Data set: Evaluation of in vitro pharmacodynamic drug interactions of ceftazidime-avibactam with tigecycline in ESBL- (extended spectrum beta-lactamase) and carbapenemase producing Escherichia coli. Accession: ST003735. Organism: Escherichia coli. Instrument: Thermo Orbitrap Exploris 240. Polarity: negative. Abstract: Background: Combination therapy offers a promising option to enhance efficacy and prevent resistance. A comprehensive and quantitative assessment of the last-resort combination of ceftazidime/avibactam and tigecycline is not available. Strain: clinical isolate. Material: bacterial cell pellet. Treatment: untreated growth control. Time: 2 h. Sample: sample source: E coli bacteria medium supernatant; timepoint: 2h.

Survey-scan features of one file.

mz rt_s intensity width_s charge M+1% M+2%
429.3593 42 2.0e5 4 - - -
414.3595 42 2.0e5 3 - - -
387.3490 42 1.9e5 4 - - -
357.3018 42 1.9e5 4 - - -
400.3439 42 1.8e5 3 - - -
633.6552 42 1.8e5 4 - - -
278.1763 42 1.8e5 3 - - -
315.0759 42 1.8e5 4 - - -
282.2441 42 1.7e5 3 - - -
479.4837 42 1.7e5 4 - - -
441.3591 42 1.6e5 3 - - -
527.4687 42 1.5e5 4 - - -
505.4993 42 1.5e5 3 - - -
327.1639 42 1.4e5 3 - - -
501.4164 42 1.4e5 2 - - -
457.3541 42 1.4e5 3 - - -
617.6238 42 1.4e5 2 - - -
399.3123 42 1.4e5 3 - - -
549.5254 42 1.2e5 3 - - -
420.2511 43 2.1e6 4 1 20 -
365.3432 43 2.0e6 6 1 28 9
381.3746 43 1.8e6 4 1 25 -
250.1450 43 1.7e6 4 1 13 -
233.1913 43 1.3e6 4 1 20 -
419.2305 43 1.2e6 5 1 25 -
417.3229 43 1.1e6 4 1 27 -
353.3431 43 8.2e5 5 - - -
412.3440 43 7.3e5 5 1 27 -
453.3955 43 7.0e5 6 1 32 -
403.2357 43 6.9e5 7 - - -
437.2413 43 6.8e5 4 - - -
349.2422 43 6.5e5 5 - - -
406.2356 43 5.9e5 5 - - -
372.3125 43 4.9e5 6 - - -
428.3386 43 4.4e5 7 - - -
381.2477 43 4.0e5 6 - - -
301.1660 43 4.0e5 11 - - -
381.3379 43 3.8e5 7 - - -
410.3281 43 3.4e5 6 - - -
379.3589 43 2.8e5 7 - - -
341.1799 43 2.7e5 6 - - -
401.3643 43 2.6e5 4 - - -
714.5788 43 2.5e5 2 - - -
661.6867 43 2.4e5 3 - - -
415.3440 43 1.9e5 3 - - -
772.5127 43 1.9e5 3 - - -
181.0873 43 1.7e5 3 - - -
403.2895 43 1.5e5 4 - - -
401.2919 43 1.4e5 4 - - -
471.4060 43 1.4e5 3 - - -
443.3384 43 1.1e5 3 - - -
408.2147 43 5.4e5 5 - - -
320.1619 43 5.0e5 5 - - -
417.2512 43 2.9e5 6 - - -
435.3151 43 2.8e5 6 - - -
359.2807 43 2.3e5 4 - - -
435.2252 43 2.3e5 3 - - -
373.2604 43 2.2e5 3 - - -
317.1397 43 2.0e5 4 - - -
395.2633 43 1.9e5 4 - - -
430.3544 43 1.8e5 3 - - -
321.2108 44 8.8e5 5 - - -
101.0609 44 8.8e5 46 - - -
389.2916 44 8.2e5 6 1 22 -
157.0522 44 3.1e5 6 - - -
415.3073 44 3.0e5 8 - - -
307.1952 44 2.6e5 4 - - -
789.5279 44 2.6e5 4 - - -
247.1705 44 2.2e5 4 - - -
384.3124 44 2.0e5 2 - - -
381.2324 45 1.7e6 3 - - -
221.1549 45 1.7e6 5 1 14 -
658.5162 45 1.5e6 5 1 49 11
700.4365 45 1.4e6 3 1 28 -
379.2529 45 1.4e6 3 1 23 -
353.2160 45 1.3e6 5 1 32 -
337.3116 45 1.2e6 6 1 30 -
239.1655 45 9.8e5 4 - - -
714.4516 45 9.4e5 3 1 41 -
309.2802 45 8.9e5 6 - - -
167.1443 45 8.5e5 3 - - -
402.2326 45 8.1e5 4 - - -
567.5356 45 7.8e5 4 1 41 -
254.1400 45 7.5e5 3 - - -
295.2643 45 6.7e5 6 - - -
367.2321 45 6.0e5 5 - - -
298.1661 45 5.8e5 4 - - -
361.1879 45 5.5e5 4 - - -
668.4311 45 4.6e5 4 - - -
224.0281 45 4.5e5 3 - - -
489.3258 45 4.0e5 5 - - -
154.0637 45 3.8e5 2 - - -
194.0824 45 3.5e5 3 - - -
430.2640 45 3.5e5 7 - - -
388.2249 45 3.3e5 6 - - -
408.2065 45 3.3e5 7 - - -
347.2269 45 3.1e5 4 - - -
246.1501 45 2.5e5 4 - - -
761.4966 45 2.5e5 2 - - -
426.2171 45 2.5e5 4 - - -
374.2295 45 2.4e5 4 - - -
421.2996 45 2.2e5 8 - - -
207.1392 45 2.0e5 3 - - -
345.2287 45 1.9e5 9 - - -
455.3744 45 1.3e5 6 - - -
375.3121 45 1.3e5 4 - - -
309.1744 45 1.7e6 4 1 23 -
301.2174 45 1.5e6 6 1 23 -
240.0595 45 9.7e5 3 - - -
425.2584 45 8.8e5 4 - - -
353.2011 45 8.3e5 5 - - -
191.1080 45 6.9e5 3 - - -
303.2332 45 6.1e5 4 - - -
225.1498 45 6.0e5 4 - - -
469.2841 45 4.2e5 7 - - -
285.1709 45 4.0e5 5 - - -
70.8167 45 3.9e5 4 - - -
225.0253 45 2.9e5 4 - - -
341.3064 45 2.6e5 6 - - -
317.2701 45 2.5e5 6 - - -
383.3539 45 2.4e5 4 - - -
389.2556 45 2.1e5 5 - - -
375.2761 45 2.1e5 5 - - -
656.5001 45 2.0e5 4 - - -
409.2271 45 1.9e5 6 - - -
70.8162 45 1.8e5 5 - - -
397.3330 45 1.3e5 7 - - -
267.2331 46 1.6e6 7 1 17 -
279.2332 46 1.4e6 5 1 19 -
351.2214 46 1.2e6 4 - - -
539.5046 46 9.4e5 4 1 49 -
134.8948 46 8.1e5 4 - - -
120.9014 46 8.1e5 11 - - -
249.1498 46 7.0e5 3 - - -
666.4527 46 5.8e5 4 - - -
686.4206 46 5.7e5 4 - - -
314.1613 46 4.6e5 4 - - -
680.4673 46 4.6e5 4 - - -
461.2942 46 4.6e5 5 - - -
353.3066 46 4.2e5 7 - - -
183.0108 46 3.6e5 3 - - -
367.2131 46 3.5e5 4 - - -
355.3224 46 3.4e5 7 - - -
640.3995 46 3.1e5 3 - - -
227.1291 46 2.6e5 11 - - -
365.2683 46 2.2e5 4 - - -
333.2284 46 2.2e5 6 - - -
361.2239 46 2.1e5 7 - - -
411.3485 46 1.8e5 5 - - -
359.2442 46 1.5e5 6 - - -
630.4849 46 1.6e6 5 1 38 -
511.4732 46 7.3e5 4 1 31 -
299.2017 46 6.0e5 5 - - -
199.1340 46 5.0e5 4 - - -
206.1188 46 4.4e5 4 - - -
63.8088 46 4.4e5 5 - - -
275.2228 46 4.0e5 4 - - -
397.2268 46 3.8e5 6 - - -
315.2544 46 2.4e5 12 - - -
354.3099 46 2.0e5 4 - - -
329.2340 46 1.8e5 7 - - -
169.0872 47 6.9e5 6 - - -
337.1848 47 6.4e5 5 - - -
233.0820 47 5.4e5 4 - - -
137.0246 47 5.2e5 3 - - -
179.1079 47 4.2e5 4 - - -
295.2280 47 3.2e5 9 - - -
195.0776 47 2.7e5 3 - - -
277.2174 47 2.7e5 2 - - -
723.5082 47 2.1e5 9 - - -
343.2132 47 1.9e5 9 - - -
345.1924 47 1.9e5 9 - - -
281.1759 47 1.6e5 4 - - -
255.2401 48 1.3e6 4 - - -
323.1688 48 5.8e5 5 - - -
255.2905 48 5.6e5 4 - - -
314.1681 48 3.6e5 5 - - -
311.2593 48 3.5e5 5 - - -
183.0110 48 3.0e5 2 - - -
255.2480 48 2.8e5 6 - - -
163.0767 48 2.1e5 4 - - -
311.0943 48 1.6e5 5 - - -
261.1498 48 1.4e5 4 - - -
83.0584 48 1.4e6 3 - - -
787.5489 48 1.1e6 8 - - -
255.1755 48 4.3e5 4 - - -
247.1705 48 4.0e5 5 - - -
333.2073 48 2.6e5 4 - - -
283.1553 48 2.6e5 7 - - -
287.1865 48 2.5e5 7 - - -
251.2018 48 1.9e5 4 - - -
71.0139 48 1.8e5 8 - - -
81.6126 48 1.5e5 6 - - -
719.2213 48 1.3e5 4 - - -
297.2436 49 2.0e6 6 1 21 -
299.2592 49 9.1e5 5 1 26 -
149.0610 49 3.9e5 4 - - -
86.0605 49 1.6e5 4 - - -
369.3017 49 1.6e5 4 - - -
331.2127 49 1.4e5 8 - - -
